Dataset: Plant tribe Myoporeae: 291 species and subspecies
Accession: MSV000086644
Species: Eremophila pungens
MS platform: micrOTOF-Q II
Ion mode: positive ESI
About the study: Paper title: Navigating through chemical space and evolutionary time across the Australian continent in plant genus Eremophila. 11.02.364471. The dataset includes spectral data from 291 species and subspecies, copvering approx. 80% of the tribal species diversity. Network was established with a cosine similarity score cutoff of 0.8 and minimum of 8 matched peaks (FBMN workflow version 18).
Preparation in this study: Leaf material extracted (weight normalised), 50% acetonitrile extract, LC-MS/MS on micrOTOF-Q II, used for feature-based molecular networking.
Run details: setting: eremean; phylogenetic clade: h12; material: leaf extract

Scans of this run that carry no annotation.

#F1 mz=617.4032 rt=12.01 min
|Mass|I(rel) (%)|
|:-:|:-:|
|145.0865|100|
|203.1425|83|
|165.1278|60|
|309.2060|29|
|71.0486|14|
|291.1960|11|
|204.1472|9|
|166.1288|9|
|146.0875|8|
|310.2121|5|
|292.2061|4|

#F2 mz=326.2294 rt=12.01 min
|Mass|I(rel) (%)|
|:-:|:-:|
|71.0489|100|
|203.1445|73|
|165.1265|52|
|145.0866|46|
|204.1455|18|
|147.1172|10|
|159.1176|9|
|185.1280|8|
|109.0631|7|
|119.0846|6|
|219.1387|6|
|133.0977|6|
|161.1374|5|
|95.0830|5|
|105.0714|5|
|175.1434|5|
|72.0520|5|
|161.1030|5|
|221.1478|5|
|166.1267|4|
|146.0856|4|
|91.0582|4|

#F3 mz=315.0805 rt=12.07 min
|Mass|I(rel) (%)|
|:-:|:-:|
|300.0619|100|
|301.0678|19|
|159.0932|6|
|182.1082|6|
|135.1131|5|

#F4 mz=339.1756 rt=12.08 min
|Mass|I(rel) (%)|
|:-:|:-:|
|187.1109|100|
|233.1166|69|
|189.1289|64|
|149.0956|53|
|207.1409|49|
|205.1232|31|
|147.0786|31|
|71.0490|31|
|215.1107|25|
|119.0823|21|
|205.0831|17|
|177.1253|14|
|234.1167|14|
|251.1304|12|
|188.1134|11|
|147.1129|11|
|173.0932|10|
|131.0872|10|
|208.1522|9|
|191.1084|9|
|105.0733|9|
|217.1215|9|

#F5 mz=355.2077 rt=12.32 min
|Mass|I(rel) (%)|
|:-:|:-:|
|231.1359|100|
|213.1272|56|
|185.1297|52|
|143.0836|20|
|71.0477|17|
|301.1775|17|
|145.1036|14|
|189.0911|14|
|203.1393|13|
|232.1398|13|
|131.0854|13|
|175.0735|13|
|186.1318|11|
|93.0692|11|
|214.1321|10|
|319.1919|8|
|107.0860|8|
|189.1311|7|
|105.0677|7|
|249.1447|7|
|147.1153|7|
|91.0553|7|

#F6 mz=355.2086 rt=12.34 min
|Mass|I(rel) (%)|
|:-:|:-:|
|231.1372|100|
|213.1274|52|
|185.1322|45|
|145.1006|20|
|232.1406|16|
|131.0844|15|
|143.0855|15|
|175.0763|15|
|189.0889|13|
|71.0489|12|
|105.0693|12|
|93.0689|12|
|203.1426|11|
|319.1873|11|
|214.1299|11|
|301.1761|10|
|173.0934|9|
|107.0853|9|
|175.1034|9|
|129.0700|8|
|137.0600|7|
|249.1496|6|

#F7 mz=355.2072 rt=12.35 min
|Mass|I(rel) (%)|
|:-:|:-:|
|231.1374|100|
|213.1283|43|
|185.1314|41|
|145.1012|17|
|175.0765|14|
|131.0851|13|
|143.0845|13|
|301.1785|13|
|232.1413|13|
|189.0908|12|
|214.1286|11|
|319.1892|11|
|203.1400|10|
|107.0845|10|
|175.1059|9|
|93.0712|8|
|175.1462|8|
|95.0853|8|
|81.0692|7|
|71.0477|7|
|105.0681|6|
|186.1354|6|

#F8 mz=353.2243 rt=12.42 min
|Mass|I(rel) (%)|
|:-:|:-:|
|231.1369|100|
|213.1276|70|
|185.1331|35|
|145.1015|23|
|81.0675|20|
|175.0717|20|
|143.0829|17|
|93.0682|16|
|189.0896|15|
|131.0869|15|
|203.1459|13|
|214.1269|12|
|319.1878|11|
|301.1770|11|
|232.1448|11|
|71.0481|10|
|175.1095|10|
|105.0693|10|
|173.0988|10|
|133.0991|9|
|163.1109|9|
|107.0840|8|

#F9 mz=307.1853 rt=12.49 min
|Mass|I(rel) (%)|
|:-:|:-:|
|219.1365|100|
|220.1440|18|
|135.1153|15|
|133.0999|13|
|237.1501|13|
|191.1407|11|
|159.1151|11|
|71.0505|9|
|173.1313|9|
|203.1348|9|
|93.0670|8|
|307.1898|7|
|157.0961|7|
|109.1021|6|
|117.0678|6|
|149.1307|5|
|177.0932|5|
|201.1271|5|
|105.0688|5|
|83.0846|5|
|95.0507|5|
|179.1105|5|

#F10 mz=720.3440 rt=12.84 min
|Mass|I(rel) (%)|
|:-:|:-:|
|345.0964|100|
|376.2568|26|
|346.0984|19|
|377.2624|9|
|347.0981|4|
|398.3236|2|
|398.2421|2|

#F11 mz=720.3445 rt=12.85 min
|Mass|I(rel) (%)|
|:-:|:-:|
|345.0957|100|
|376.2567|23|
|346.0988|15|
|377.2637|6|
|398.2439|3|
|347.1087|3|

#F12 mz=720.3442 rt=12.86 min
|Mass|I(rel) (%)|
|:-:|:-:|
|345.0986|100|
|376.2574|25|
|346.1019|21|
|377.2646|6|
|394.2738|2|
